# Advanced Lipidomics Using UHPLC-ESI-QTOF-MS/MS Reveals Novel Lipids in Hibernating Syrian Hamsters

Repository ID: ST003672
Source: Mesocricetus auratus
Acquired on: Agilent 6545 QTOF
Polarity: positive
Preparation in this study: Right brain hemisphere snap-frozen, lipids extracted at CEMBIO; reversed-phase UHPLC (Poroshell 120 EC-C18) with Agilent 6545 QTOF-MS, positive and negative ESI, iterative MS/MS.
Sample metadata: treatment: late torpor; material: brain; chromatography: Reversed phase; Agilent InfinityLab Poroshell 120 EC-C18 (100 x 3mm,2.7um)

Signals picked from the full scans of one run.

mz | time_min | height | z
652.379 | 2.00 | 1.1e3 | -
357.301 | 2.02 | 1.5e3 | -
285.229 | 2.04 | 4.4e3 | -
526.292 | 2.04 | 4.2e3 | -
662.402 | 2.05 | 1.7e3 | 1
445.317 | 2.05 | 1.2e3 | -
812.456 | 2.05 | 1.0e3 | 1
503.373 | 2.05 | 9.7e2 | -
415.320 | 2.07 | 3.4e3 | 1
517.399 | 2.07 | 1.9e3 | 1
397.308 | 2.07 | 1.8e3 | -
498.283 | 2.07 | 1.5e3 | -
354.300 | 2.07 | 1.3e3 | -
427.319 | 2.07 | 8.1e2 | -
715.366 | 2.09 | 4.9e3 | 1
455.336 | 2.09 | 3.4e3 | 1
737.347 | 2.09 | 2.6e3 | 1
412.353 | 2.09 | 2.6e3 | -
710.469 | 2.09 | 1.6e3 | -
759.330 | 2.09 | 1.1e3 | -
412.316 | 2.09 | 8.0e2 | -
502.292 | 2.10 | 5.2e3 | 1
390.267 | 2.10 | 3.3e3 | -
674.400 | 2.10 | 1.8e3 | 1
594.340 | 2.12 | 6.0e3 | 1
580.324 | 2.12 | 5.3e3 | 1
375.275 | 2.12 | 3.9e3 | 1
616.321 | 2.12 | 1.4e3 | -
421.330 | 2.12 | 1.3e3 | -
708.411 | 2.12 | 1.2e3 | -
602.306 | 2.12 | 1.2e3 | -
666.361 | 2.12 | 1.1e3 | -
535.409 | 2.12 | 1.1e3 | -
397.257 | 2.12 | 9.9e2 | -
696.412 | 2.12 | 9.2e2 | -
363.275 | 2.12 | 8.8e2 | -
429.286 | 2.14 | 4.4e3 | 1
596.354 | 2.14 | 2.6e3 | 1
150.113 | 2.14 | 2.2e3 | -
441.335 | 2.14 | 1.4e3 | -
445.258 | 2.14 | 1.0e3 | -
679.435 | 2.14 | 7.7e2 | -
678.360 | 2.14 | 7.6e2 | -
531.415 | 2.15 | 4.3e3 | 1
608.320 | 2.15 | 9.8e2 | -
866.573 | 2.15 | 8.1e2 | -
482.324 | 2.17 | 1.6e3 | -
548.274 | 2.17 | 1.4e3 | -
364.282 | 2.17 | 1.1e3 | -
508.303 | 2.17 | 1.0e3 | -
458.354 | 2.17 | 8.3e2 | -
449.324 | 2.19 | 4.7e3 | 1
272.294 | 2.19 | 4.2e3 | 1
400.353 | 2.19 | 3.0e3 | 1
391.270 | 2.19 | 2.8e3 | 1
339.290 | 2.19 | 2.0e3 | -
640.346 | 2.19 | 1.8e3 | 1
318.299 | 2.19 | 1.1e3 | -
457.362 | 2.19 | 1.1e3 | -
490.292 | 2.19 | 1.1e3 | -
624.351 | 2.19 | 9.9e2 | -
413.251 | 2.19 | 9.6e2 | -
508.338 | 2.19 | 8.4e2 | -
566.355 | 2.19 | 8.3e2 | -
648.312 | 2.20 | 3.6e3 | 1
724.487 | 2.20 | 2.8e3 | 1
688.416 | 2.20 | 2.3e3 | 1
537.367 | 2.20 | 2.1e3 | 1
670.294 | 2.20 | 1.8e3 | -
692.275 | 2.20 | 9.9e2 | -
581.313 | 2.20 | 9.3e2 | -
580.371 | 2.22 | 2.7e3 | -
522.320 | 2.22 | 1.7e3 | -
681.451 | 2.22 | 1.5e3 | -
455.345 | 2.22 | 1.3e3 | -
934.525 | 2.22 | 1.0e3 | -
309.228 | 2.22 | 8.9e2 | -
608.355 | 2.22 | 7.5e2 | -
524.298 | 2.24 | 6.2e3 | 1
538.314 | 2.24 | 6.1e3 | 1
120.091 | 2.24 | 2.6e3 | -
678.433 | 2.24 | 1.7e3 | -
546.278 | 2.24 | 1.6e3 | -
384.306 | 2.24 | 1.4e3 | -
504.306 | 2.24 | 1.1e3 | -
696.419 | 2.24 | 8.2e2 | 1
284.332 | 2.25 | 6.1e3 | 1
552.329 | 2.25 | 3.0e3 | -
918.528 | 2.25 | 1.3e3 | -
560.296 | 2.25 | 1.1e3 | -
574.312 | 2.25 | 8.3e2 | -
582.374 | 2.25 | 8.1e2 | -
140.002 | 2.25 | 7.9e2 | -
652.382 | 2.27 | 3.6e3 | 1
385.306 | 2.27 | 2.2e3 | 1
690.397 | 2.27 | 1.4e3 | 1
596.391 | 2.27 | 1.2e3 | -
802.401 | 2.27 | 1.0e3 | -
666.398 | 2.29 | 6.0e3 | 1
704.413 | 2.29 | 1.7e3 | 1
